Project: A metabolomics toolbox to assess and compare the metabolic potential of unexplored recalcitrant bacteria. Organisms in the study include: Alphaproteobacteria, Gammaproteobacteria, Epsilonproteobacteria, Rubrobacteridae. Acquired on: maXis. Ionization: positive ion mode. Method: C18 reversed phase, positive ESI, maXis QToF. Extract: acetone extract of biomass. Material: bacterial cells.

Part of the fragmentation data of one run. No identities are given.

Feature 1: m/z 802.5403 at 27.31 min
{309.279, 119}
{800.065, 94}
{800.569, 57}
{802.540, 9999}

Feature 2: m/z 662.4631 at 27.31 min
{627.441, 134}
{627.946, 92}
{662.464, 9999}

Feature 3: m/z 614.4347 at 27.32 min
{611.909, 117}
{612.409, 76}
{614.436, 9999}

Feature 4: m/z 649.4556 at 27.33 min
{648.448, 65}
{649.457, 9999}
{649.811, 73}

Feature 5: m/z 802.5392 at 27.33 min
{309.280, 118}
{800.064, 51}
{802.540, 9999}

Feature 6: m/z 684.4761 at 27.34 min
{649.457, 9999}
{649.959, 7768}
{650.460, 3276}
{650.962, 1066}
{684.478, 8608}

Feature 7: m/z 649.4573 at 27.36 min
{90.976, 179}
{158.964, 66}
{226.951, 334}
{242.925, 220}
{362.926, 56}
{614.436, 58}
{614.938, 55}
{649.456, 9999}

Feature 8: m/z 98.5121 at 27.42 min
{55.934, 1344}
{72.937, 5004}
{77.999, 6176}
{78.999, 1725}
{81.937, 2197}
{82.996, 3740}
{87.004, 9999}
{88.004, 3286}
{96.009, 2004}
{97.010, 1257}

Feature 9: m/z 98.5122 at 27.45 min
{55.934, 1293}
{72.937, 5385}
{77.999, 6240}
{78.999, 978}
{81.937, 2457}
{82.996, 2810}
{87.004, 9999}
{88.004, 1747}
{96.009, 1532}
{97.010, 943}

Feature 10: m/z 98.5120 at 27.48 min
{55.934, 1535}
{68.993, 956}
{72.937, 5131}
{77.999, 6611}
{81.938, 2602}
{82.996, 3174}
{87.004, 9999}
{88.004, 1365}
{96.009, 1406}
{97.000, 906}

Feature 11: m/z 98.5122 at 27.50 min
{68.993, 1042}
{72.937, 3203}
{77.999, 7475}
{78.999, 770}
{81.937, 1899}
{82.996, 3720}
{87.004, 9999}
{88.004, 1185}
{96.009, 1379}
{97.000, 643}

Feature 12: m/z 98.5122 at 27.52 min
{68.994, 1083}
{72.937, 2859}
{77.999, 6445}
{78.999, 673}
{81.938, 2159}
{82.997, 3855}
{87.004, 9999}
{88.005, 792}
{96.010, 1516}
{97.000, 796}

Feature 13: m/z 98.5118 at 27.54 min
{55.934, 673}
{68.993, 1097}
{72.937, 2702}
{77.999, 6703}
{81.937, 2169}
{82.997, 2815}
{87.004, 9999}
{88.004, 802}
{96.010, 1422}
{97.000, 759}

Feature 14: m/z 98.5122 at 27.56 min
{68.993, 1705}
{72.937, 3176}
{77.999, 7416}
{78.999, 760}
{81.937, 1809}
{82.996, 4028}
{87.004, 9999}
{88.004, 897}
{96.010, 1509}
{97.000, 851}

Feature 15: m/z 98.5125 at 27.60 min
{55.934, 1276}
{68.994, 1260}
{72.937, 4941}
{77.999, 6967}
{81.937, 3054}
{82.996, 3711}
{87.004, 9999}
{88.005, 777}
{96.009, 1640}
{97.000, 929}

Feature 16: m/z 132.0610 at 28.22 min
{68.050, 3340}
{72.937, 9747}
{84.045, 9999}
{88.014, 6392}
{113.964, 4934}
{114.056, 4598}
{118.983, 3531}
